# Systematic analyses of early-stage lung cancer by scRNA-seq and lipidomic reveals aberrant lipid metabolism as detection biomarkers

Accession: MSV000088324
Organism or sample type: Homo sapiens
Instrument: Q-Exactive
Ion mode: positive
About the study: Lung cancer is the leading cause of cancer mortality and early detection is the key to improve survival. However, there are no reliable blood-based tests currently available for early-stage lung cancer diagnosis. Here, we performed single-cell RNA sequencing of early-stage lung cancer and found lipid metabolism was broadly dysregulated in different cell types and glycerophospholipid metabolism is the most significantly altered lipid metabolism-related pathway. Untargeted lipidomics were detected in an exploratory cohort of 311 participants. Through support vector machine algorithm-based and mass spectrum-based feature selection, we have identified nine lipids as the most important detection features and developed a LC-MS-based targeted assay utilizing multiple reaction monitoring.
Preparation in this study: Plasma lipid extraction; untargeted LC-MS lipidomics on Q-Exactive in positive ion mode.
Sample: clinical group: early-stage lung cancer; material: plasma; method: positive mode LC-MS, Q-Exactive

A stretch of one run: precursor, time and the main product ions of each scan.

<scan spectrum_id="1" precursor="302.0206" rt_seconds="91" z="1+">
<Mz>102.0920 112.1001 118.9873 205.0240 223.0341 237.0502 238.0538 268.9960 283.0108 302.0247</Mz>
<relInt>8 7 6 5 5 100 15 5 5 18</relInt>
</scan>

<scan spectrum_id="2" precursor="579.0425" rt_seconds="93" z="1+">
<Mz>83.0499 223.0223 237.0507 286.9932 301.0215 305.0045 387.0453 405.0565 451.0175 483.0438 496.9778 501.0562 547.0156 579.0432</Mz>
<relInt>26 78 21 47 34 24 32 100 81 36 21 27 38 63</relInt>
</scan>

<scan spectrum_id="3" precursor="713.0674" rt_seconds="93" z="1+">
<Mz>71.0378 88.0643 177.0439 179.0410 181.0381 283.0506 285.0475 287.0447 336.0540 338.0509 340.0480 342.0446 391.0541 393.0511</Mz>
<relInt>14 22 81 100 21 33 71 42 17 56 56 10 12 13</relInt>
</scan>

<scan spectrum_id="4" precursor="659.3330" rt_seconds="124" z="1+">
<Mz>95.0247 105.0705 113.0351 141.0662 142.0700 245.1289</Mz>
<relInt>13 12 35 100 4 18</relInt>
</scan>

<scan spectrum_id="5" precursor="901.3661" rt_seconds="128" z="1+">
<Mz>437.1945 487.1632 488.1668</Mz>
<relInt>15 100 13</relInt>
</scan>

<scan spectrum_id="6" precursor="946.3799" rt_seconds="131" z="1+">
<Mz>83.0500 117.0105 175.0158 181.0264 275.0690 321.0289 331.1311 377.0919 387.1936 409.1189 433.1548 434.1570 465.1814 466.1840</Mz>
<relInt>9 11 14 7 5 4 38 14 21 7 36 5 100 12</relInt>
</scan>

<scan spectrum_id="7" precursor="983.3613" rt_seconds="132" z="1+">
<Mz>487.1635 488.1670 517.1740 518.1783 519.1896 520.1942</Mz>
<relInt>100 16 7 7 63 8</relInt>
</scan>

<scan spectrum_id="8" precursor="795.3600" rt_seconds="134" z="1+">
<Mz>86.0971 91.9307 104.1079 184.0741 409.1762 410.1790</Mz>
<relInt>3 4 4 16 100 13</relInt>
</scan>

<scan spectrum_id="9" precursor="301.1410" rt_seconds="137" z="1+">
<Mz>57.0708 59.0612 89.0606 91.9299 95.0865 98.9760 102.0920 106.0658 113.0602 240.0864 240.2326 241.2357 286.0921 301.1431</Mz>
<relInt>4 4 5 10 4 4 9 15 4 4 100 5 4 72</relInt>
</scan>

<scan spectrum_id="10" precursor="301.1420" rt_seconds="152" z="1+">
<Mz>57.0707 95.0863 106.0660 240.2326 241.2362 301.1425</Mz>
<relInt>4 4 8 100 8 53</relInt>
</scan>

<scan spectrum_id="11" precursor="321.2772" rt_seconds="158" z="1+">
<Mz>57.0708 91.9295 139.0734 195.1382 209.1514 210.1540 211.0968 303.1372 304.1398 305.1338 321.2766</Mz>
<relInt>4 3 5 8 100 6 11 9 5 10 68</relInt>
</scan>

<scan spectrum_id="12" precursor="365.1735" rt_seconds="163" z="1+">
<Mz>88.1129 89.1162 91.9280 91.9340 365.1735</Mz>
<relInt>100 5 4 3 40</relInt>
</scan>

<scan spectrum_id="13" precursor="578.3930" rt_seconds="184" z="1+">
<Mz>60.0818 86.0973 125.0003 184.0739 185.0776 520.3416 521.3450</Mz>
<relInt>3 14 7 100 3 23 5</relInt>
</scan>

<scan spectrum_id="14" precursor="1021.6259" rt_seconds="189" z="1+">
<Mz>86.0972 91.9282 104.1076 125.0003 184.0738 185.0774 520.3412 521.3420</Mz>
<relInt>14 4 4 8 100 4 34 6</relInt>
</scan>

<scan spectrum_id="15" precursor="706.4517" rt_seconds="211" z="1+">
<Mz>57.0707 59.0613 188.0836 203.1073 219.1748 259.1697 260.1726</Mz>
<relInt>5 10 3 15 4 100 11</relInt>
</scan>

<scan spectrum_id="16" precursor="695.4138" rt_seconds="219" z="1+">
<Mz>59.0613 88.1126 89.0607 91.9285 91.9343 301.1782 417.2256 443.2408 695.4161</Mz>
<relInt>100 4 4 5 4 4 3 12 90</relInt>
</scan>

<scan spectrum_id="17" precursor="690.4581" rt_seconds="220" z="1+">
<Mz>57.0708 59.0614 91.9315 188.0840 203.1072 259.1697 260.1734 617.2047 673.2657</Mz>
<relInt>4 12 4 3 17 100 14 3 6</relInt>
</scan>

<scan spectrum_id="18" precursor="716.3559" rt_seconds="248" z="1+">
<Mz>73.0293 80.9488 89.0604 91.9321 103.0397 147.0656 174.9716 315.1288 316.1335 359.1543 403.1811 659.2887 716.3539</Mz>
<relInt>5 9 4 4 100 5 4 56 8 8 6 4 24</relInt>
</scan>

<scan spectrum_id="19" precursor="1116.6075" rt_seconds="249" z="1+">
<Mz>83.0864 91.9292 95.0863 155.0111 308.2962 339.2901 340.2923 462.2994 480.3102 481.3128</Mz>
<relInt>3 4 3 3 10 88 12 25 100 17</relInt>
</scan>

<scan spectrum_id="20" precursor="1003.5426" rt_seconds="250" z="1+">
<Mz>184.0739 367.2463 659.2887 660.2938</Mz>
<relInt>6 22 100 19</relInt>
</scan>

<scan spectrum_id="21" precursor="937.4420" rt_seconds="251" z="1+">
<Mz>91.9335 104.1079 184.0739 301.1415 302.1443 659.2894 660.2946</Mz>
<relInt>10 4 11 96 10 100 24</relInt>
</scan>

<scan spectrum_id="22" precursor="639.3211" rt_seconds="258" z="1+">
<Mz>83.0500 117.0106 147.0209 165.0315 175.0159 181.0265 275.0685 321.0299 331.1313 369.1830 377.0927 387.1941 433.1548 639.3229</Mz>
<relInt>44 43 17 16 63 38 12 15 95 18 31 37 73 100</relInt>
</scan>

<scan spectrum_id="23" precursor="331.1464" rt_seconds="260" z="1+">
<Mz>119.0860 131.0861 147.0804 220.1248 221.1283 223.1484 225.0672 235.1485 236.1210 236.1521 237.1644 251.1440 299.1204 331.1461</Mz>
<relInt>8 3 4 99 9 10 8 100 4 21 10 12 3 58</relInt>
</scan>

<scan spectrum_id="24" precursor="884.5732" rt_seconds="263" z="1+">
<Mz>86.0972 104.1080 125.0004 184.0738 216.1388 691.3152 866.5590</Mz>
<relInt>13 4 5 100 13 3 5</relInt>
</scan>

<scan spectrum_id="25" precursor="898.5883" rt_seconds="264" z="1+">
<Mz>91.9297 105.0700 133.0652 177.0913 184.0739 898.5945</Mz>
<relInt>3 4 45 100 9 19</relInt>
</scan>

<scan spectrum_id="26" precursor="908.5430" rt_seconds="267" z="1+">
<Mz>91.9318 163.0391 203.1072 219.1029 259.1696 260.1729 555.2216</Mz>
<relInt>11 7 21 10 100 8 4</relInt>
</scan>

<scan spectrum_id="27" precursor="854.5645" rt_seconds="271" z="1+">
<Mz>91.9288 91.9334 133.0651 177.0912 854.5566</Mz>
<relInt>4 3 54 100 13</relInt>
</scan>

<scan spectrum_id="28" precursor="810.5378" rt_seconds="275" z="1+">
<Mz>59.0613 91.9301 133.0653 177.0913 178.0940 184.0737 810.5361</Mz>
<relInt>24 11 47 100 6 18 12</relInt>
</scan>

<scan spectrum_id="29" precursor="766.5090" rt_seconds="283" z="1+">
<Mz>59.0613 71.0864 91.9292 102.1283 133.0653 177.0915 178.0950 766.5118</Mz>
<relInt>20 4 4 4 45 100 4 15</relInt>
</scan>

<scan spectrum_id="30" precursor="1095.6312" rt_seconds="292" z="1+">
<Mz>86.0972 104.1076 125.0002 184.0739 427.3039 428.3076 691.3145 692.3190</Mz>
<relInt>7 4 3 24 100 12 36 7</relInt>
</scan>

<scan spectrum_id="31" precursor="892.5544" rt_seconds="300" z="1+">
<Mz>91.9326 104.1077 163.0393 164.0428 184.0743 203.1073 219.1020 219.1750 220.1057 259.1697 260.1736 745.3975 763.4019 892.5604</Mz>
<relInt>7 5 57 4 5 17 100 10 8 91 9 6 5 9</relInt>
</scan>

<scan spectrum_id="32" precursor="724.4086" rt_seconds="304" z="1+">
<Mz>59.0613 88.1128</Mz>
<relInt>13 100</relInt>
</scan>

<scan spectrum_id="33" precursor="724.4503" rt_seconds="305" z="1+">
<Mz>59.0613 88.1128 89.1160 724.4482</Mz>
<relInt>13 100 4 12</relInt>
</scan>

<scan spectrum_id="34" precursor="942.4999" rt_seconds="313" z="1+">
<Mz>86.0972 125.0003 184.0738 185.0775 259.1698 942.4994</Mz>
<relInt>19 13 100 6 9 16</relInt>
</scan>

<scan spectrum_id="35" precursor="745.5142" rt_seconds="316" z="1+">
<Mz>59.0613 149.0129 295.1942 313.2057 314.2094 331.2162 332.2196 369.2318 387.2422 415.2374 416.2409 607.4633 625.4733 699.5101</Mz>
<relInt>37 4 23 100 12 51 5 9 9 44 5 6 6 7</relInt>
</scan>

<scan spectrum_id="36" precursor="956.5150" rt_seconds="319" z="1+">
<Mz>86.0972 91.9333 104.1077 125.0002 184.0737 185.0771 956.5148</Mz>
<relInt>21 3 3 14 100 6 19</relInt>
</scan>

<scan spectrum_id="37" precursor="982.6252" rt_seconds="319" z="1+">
<Mz>86.0972 163.0394 184.0737 188.0836 203.1069 219.1019 219.1752 259.1696 260.1733</Mz>
<relInt>9 6 25 4 26 11 5 100 10</relInt>
</scan>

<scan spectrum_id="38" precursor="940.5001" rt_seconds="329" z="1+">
<Mz>86.0971 125.0002 184.0738 185.0769 940.5035</Mz>
<relInt>19 12 100 4 16</relInt>
</scan>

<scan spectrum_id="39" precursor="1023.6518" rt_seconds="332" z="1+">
<Mz>71.0738 86.0973 88.1128 91.9312 125.0001 184.0738 185.0773 259.1703 344.2576 997.4178</Mz>
<relInt>3 29 4 19 22 100 4 3 3 4</relInt>
</scan>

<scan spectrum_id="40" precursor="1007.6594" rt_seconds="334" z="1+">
<Mz>86.0973 91.9309 125.0002 184.0738 185.0774</Mz>
<relInt>22 4 12 100 5</relInt>
</scan>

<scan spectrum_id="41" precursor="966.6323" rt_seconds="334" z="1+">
<Mz>184.0739 188.0836 203.1071 259.1697 260.1731</Mz>
<relInt>10 4 21 100 12</relInt>
</scan>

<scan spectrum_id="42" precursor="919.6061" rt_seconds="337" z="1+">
<Mz>86.0973 91.9317 125.0002 148.1126 184.0737 185.0764 189.0304 656.1663 657.1694 701.5353</Mz>
<relInt>27 20 10 4 100 3 4 8 12 24</relInt>
</scan>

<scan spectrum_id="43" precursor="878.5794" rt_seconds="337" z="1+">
<Mz>83.0499 107.0497 149.0601 163.1120 184.0737 219.1747 415.1758 471.2386 527.3015 563.2289 637.3023 675.3533 693.3642 731.4144</Mz>
<relInt>31 54 25 100 35 49 63 57 61 14 24 14 22 16</relInt>
</scan>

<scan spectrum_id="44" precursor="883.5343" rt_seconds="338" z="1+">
<Mz>86.0972 91.9308 125.0004 163.1124 184.0738 219.1746 605.3505 883.5353</Mz>
<relInt>9 9 6 6 50 21 2 100</relInt>
</scan>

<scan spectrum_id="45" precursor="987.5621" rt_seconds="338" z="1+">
<Mz>86.0972 91.9303 104.1080 125.0007 184.0739 185.0782 650.1417 987.5649</Mz>
<relInt>26 12 3 11 100 4 4 92</relInt>
</scan>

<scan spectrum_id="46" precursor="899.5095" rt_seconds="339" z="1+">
<Mz>86.0973 104.1076 125.0005 184.0739 185.0771 899.5078</Mz>
<relInt>20 4 9 100 4 27</relInt>
</scan>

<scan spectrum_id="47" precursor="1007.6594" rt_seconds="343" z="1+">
<Mz>86.0972 91.9317 125.0002 184.0738 185.0772</Mz>
<relInt>23 11 12 100 8</relInt>
</scan>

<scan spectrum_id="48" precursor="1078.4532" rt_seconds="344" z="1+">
<Mz>86.0973 125.0000 184.0738 1042.4625 1078.4470</Mz>
<relInt>23 20 100 11 27</relInt>
</scan>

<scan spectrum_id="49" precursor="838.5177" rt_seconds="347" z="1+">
<Mz>59.0613 88.1129 91.9311 184.0743 838.5087</Mz>
<relInt>20 100 26 8 16</relInt>
</scan>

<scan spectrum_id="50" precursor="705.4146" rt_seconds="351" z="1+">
<Mz>59.0613 91.9297 184.0740</Mz>
<relInt>100 20 24</relInt>
</scan>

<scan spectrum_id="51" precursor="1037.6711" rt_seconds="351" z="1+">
<Mz>86.0973 91.9297 125.0003 184.0739 219.1019 259.1700 564.7383 933.5891 934.5855</Mz>
<relInt>25 19 17 100 3 14 3 19 5</relInt>
</scan>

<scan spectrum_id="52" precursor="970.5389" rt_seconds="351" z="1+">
<Mz>86.0973 91.9307 125.0003 184.0739 185.0775 970.5363</Mz>
<relInt>27 9 14 100 7 16</relInt>
</scan>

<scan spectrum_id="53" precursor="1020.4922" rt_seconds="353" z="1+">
<Mz>86.0973 91.9288 125.0003 184.0739 185.0776 1020.4918</Mz>
<relInt>20 4 12 100 6 21</relInt>
</scan>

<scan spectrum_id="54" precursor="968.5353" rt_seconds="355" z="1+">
<Mz>86.0972 91.9310 125.0003 184.0738 185.0771 968.5347</Mz>
<relInt>22 4 10 100 3 19</relInt>
</scan>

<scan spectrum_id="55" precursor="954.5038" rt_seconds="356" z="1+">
<Mz>86.0972 91.9343 125.0003 184.0738 185.0772</Mz>
<relInt>29 3 11 100 6</relInt>
</scan>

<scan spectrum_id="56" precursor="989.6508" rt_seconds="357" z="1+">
<Mz>86.0972 91.9339 125.0004 184.0739 198.0905 652.3670</Mz>
<relInt>35 6 15 100 3 3</relInt>
</scan>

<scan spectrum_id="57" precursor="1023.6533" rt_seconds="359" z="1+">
<Mz>86.0972 91.9282 91.9345 125.0000 184.0739 185.0768</Mz>
<relInt>19 9 5 13 100 6</relInt>
</scan>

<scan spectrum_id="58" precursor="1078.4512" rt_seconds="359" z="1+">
<Mz>86.0972 125.0002 184.0738 185.0776 1042.4618 1043.4677 1078.4489</Mz>
<relInt>28 18 100 3 8 6 24</relInt>
</scan>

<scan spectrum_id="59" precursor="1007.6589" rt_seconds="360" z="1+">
<Mz>86.0973 91.9306 125.0000 163.0395 184.0739 185.0771 219.1021 259.1690 933.5748 1007.6586</Mz>
<relInt>23 7 10 3 100 4 10 14 9 7</relInt>
</scan>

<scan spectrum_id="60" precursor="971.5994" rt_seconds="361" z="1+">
<Mz>86.0972 91.9302 125.0003 184.0739 185.0775 219.1748 857.4476 858.4531 859.4551 869.5224 896.5010 897.5134 898.5166 915.5141</Mz>
<relInt>23 3 14 100 6 6 5 8 5 6 4 42 18 4</relInt>
</scan>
